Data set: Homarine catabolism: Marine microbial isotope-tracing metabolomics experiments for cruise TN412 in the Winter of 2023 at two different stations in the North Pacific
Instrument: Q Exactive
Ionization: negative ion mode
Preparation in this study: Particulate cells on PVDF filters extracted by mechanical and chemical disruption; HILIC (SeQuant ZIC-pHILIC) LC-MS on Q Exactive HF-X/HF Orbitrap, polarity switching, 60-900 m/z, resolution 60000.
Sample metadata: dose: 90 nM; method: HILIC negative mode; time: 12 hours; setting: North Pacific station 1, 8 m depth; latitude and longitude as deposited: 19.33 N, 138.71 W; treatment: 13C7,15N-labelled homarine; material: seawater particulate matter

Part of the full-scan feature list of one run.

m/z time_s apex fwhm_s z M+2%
182.047 162 4.9e4 11 - -
214.109 162 4.9e4 14 - -
149.071 162 4.9e4 25 - -
80.024 162 4.7e4 20 - -
162.030 162 4.7e4 8 - -
215.105 162 4.6e4 8 - -
61.017 163 7.4e4 19 - -
61.017 164 2.4e5 6 - -
158.054 165 5.9e4 36 - -
242.105 165 5.3e4 16 - -
176.046 167 6.5e4 25 - -
108.032 167 5.1e4 35 - -
103.029 167 5.0e4 31 - -
134.035 168 5.6e5 42 - -
122.035 168 4.6e5 19 - -
107.037 168 1.5e5 62 - -
241.084 168 6.2e4 93 - -
172.051 168 5.9e4 20 - -
170.996 168 5.5e4 55 - -
164.057 168 5.4e4 27 - -
116.034 168 4.7e4 9 - -
66.017 169 5.2e4 12 - -
154.086 169 4.8e4 16 - -
61.036 171 7.7e4 63 - -
187.081 171 6.6e4 38 - -
135.970 171 7.9e4 14 - -
149.054 171 6.3e4 27 - -
170.046 171 5.9e4 44 - -
178.073 172 7.9e4 9 - -
71.013 172 5.8e4 19 - -
223.073 172 5.0e4 36 - -
184.007 174 5.7e4 78 - -
114.935 176 1.1e5 18 - -
76.987 177 3.1e5 16 - -
73.016 177 8.6e4 36 - -
76.003 177 8.5e4 39 - -
109.010 178 9.0e4 24 - -
229.084 178 7.0e4 78 - -
337.906 178 5.4e4 18 - -
121.029 179 2.9e5 23 - -
152.985 179 8.0e4 11 - -
180.077 180 5.8e4 27 - -
144.975 180 5.1e4 45 - -
61.002 181 1.9e5 7 - -
116.933 181 6.9e4 19 - -
284.268 182 1.1e5 17 - -
134.054 182 6.5e4 47 - -
80.024 182 6.1e4 11 - -
64.018 182 5.7e4 16 - -
440.861 182 6.6e4 17 - -
137.054 182 5.0e4 52 - -
122.035 183 3.8e5 5 - -
64.005 183 5.3e4 21 - -
71.013 184 5.5e4 7 - -
293.176 184 5.2e4 55 - -
124.990 188 7.7e4 15 - -
93.028 188 5.8e4 14 - -
66.017 189 5.2e4 9 - -
148.070 189 4.9e4 29 - -
96.959 191 9.0e4 20 - -
224.094 191 6.2e4 43 - -
101.023 191 4.6e4 14 - -
122.035 192 4.7e5 9 - -
107.037 192 1.3e5 31 - -
83.043 192 6.7e4 17 - -
159.030 192 6.6e4 22 - -
182.047 192 6.4e4 20 - -
242.105 192 6.2e4 29 - -
141.066 192 6.1e4 12 - -
132.039 192 5.8e4 15 - -
160.070 192 5.8e4 13 - -
215.105 192 5.7e4 18 - -
126.066 192 5.4e4 14 - -
107.060 192 5.3e4 57 - -
123.030 192 5.0e4 49 - -
132.019 192 4.9e4 47 - -
149.071 192 4.8e4 14 - -
94.004 193 7.5e4 48 - -
164.057 193 5.9e4 64 - -
124.051 193 3.4e5 5 - -
124.059 193 6.2e4 16 - -
108.045 193 6.1e4 14 - -
175.098 193 5.0e4 6 - -
61.004 194 6.5e4 13 - -
61.001 196 3.7e5 56 - -
121.029 197 2.9e5 24 - -
235.121 197 9.5e4 13 - -
154.086 197 5.8e4 27 - -
80.916 197 5.3e4 23 - -
122.035 198 3.4e5 7 - -
214.082 198 1.4e5 12 - -
61.027 198 7.3e4 18 - -
311.169 198 5.5e4 7 - -
312.011 199 5.5e4 45 - -
93.019 199 4.7e4 16 - -
184.007 200 4.6e4 22 - -
233.103 201 2.0e5 13 - -
239.140 201 6.6e4 100 - -
473.283 201 5.8e4 42 - -
129.091 201 5.8e4 79 - -
87.008 201 4.7e4 27 - -
114.935 202 8.3e4 41 - -
127.003 204 6.0e4 15 - -
170.072 204 5.7e4 10 - -
164.065 204 5.1e4 11 - -
209.045 205 7.9e4 20 - -
61.027 211 7.7e4 12 - -
89.023 211 5.4e4 7 - -
242.105 214 5.9e4 24 - -
124.051 215 4.6e5 23 - -
138.019 215 6.9e4 5 - -
72.992 216 5.8e4 16 - -
61.004 216 4.8e4 12 - -
115.014 218 5.0e4 25 - -
61.017 219 1.7e5 7 - -
265.130 221 8.9e4 19 - -
96.959 221 6.0e4 47 - -
124.051 222 4.8e5 6 - -
131.060 222 7.3e4 43 - -
252.100 222 5.3e4 19 - -
149.071 222 5.0e4 28 - -
175.098 222 4.7e4 44 - -
135.038 222 4.7e4 22 - -
226.110 222 4.7e4 9 - -
357.062 223 5.3e4 52 - -
87.008 223 5.0e4 42 - -
212.017 224 5.3e4 298 - -
312.902 224 4.9e4 9 - -
249.977 225 4.3e5 421 - -
255.100 225 1.1e5 14 - -
61.027 225 7.8e4 32 - -
99.055 225 5.4e4 33 - -
199.062 225 5.3e4 15 - -
229.084 226 6.7e4 16 - -
135.019 226 5.0e4 11 - -
124.051 227 3.4e5 5 - -
205.073 227 6.3e4 19 - -
196.910 227 6.3e4 9 - -
172.051 227 5.5e4 36 - -
66.017 228 6.1e4 11 - -
133.991 230 1.1e5 16 - -
124.051 231 5.1e5 10 - -
146.071 231 3.6e5 318 - -
116.024 231 2.7e5 32 - -
184.062 231 2.1e5 28 - -
158.072 231 1.6e5 5 - -
103.029 231 7.6e4 35 - -
123.030 231 5.3e4 11 - -
215.068 231 5.0e4 13 - -
108.044 231 5.0e4 42 - -
126.030 231 4.6e4 18 - -
178.026 232 5.6e4 44 - -
152.082 232 5.1e4 23 - -
214.080 233 1.4e5 72 - -
71.013 233 5.2e4 28 - -
61.037 235 5.2e4 5 - -
188.057 236 1.2e5 38 - -
107.037 237 1.3e5 7 - -
119.043 237 4.7e4 26 - -
76.987 238 3.1e5 6 - -
256.236 238 1.2e5 135 - -
89.023 239 5.6e4 16 - -
87.044 240 3.0e5 330 - -
61.036 241 8.0e4 12 - -
121.029 241 6.6e4 16 - -
122.967 242 2.1e5 114 - -
61.017 242 8.2e4 6 - -
136.990 242 6.9e4 19 - -
129.055 242 6.0e4 51 - -
116.034 242 4.7e4 38 - -
135.019 242 4.6e4 27 - -
135.030 243 1.2e5 23 - -
179.093 243 6.9e4 28 - -
108.032 243 6.5e4 43 - -
148.112 243 5.0e4 16 - -
473.283 245 4.9e4 16 - -
137.035 249 3.1e5 38 - -
117.020 249 1.2e5 11 - -
137.046 249 1.2e5 18 - -
197.083 249 5.8e4 40 - -
175.062 250 5.5e5 24 1 -
177.078 250 5.1e5 10 - -
110.035 250 4.5e5 7 - -
138.066 250 4.5e5 11 - -
149.046 250 4.4e5 10 - -
97.040 250 3.9e5 22 - -
108.056 250 3.9e5 44 - -
172.062 250 3.6e5 60 - -
189.078 250 3.6e5 37 1 -
134.071 250 3.6e5 24 - -
108.019 250 3.5e5 10 - -
202.073 250 3.5e5 5 - -
200.094 250 3.2e5 4 - -
160.062 250 2.7e5 15 - -
133.040 250 2.7e5 11 - -
162.078 250 2.7e5 11 - -
179.057 250 2.6e5 4 - -
125.035 250 2.6e5 10 - -
190.073 250 2.5e5 10 - -
225.089 250 2.5e5 5 - -
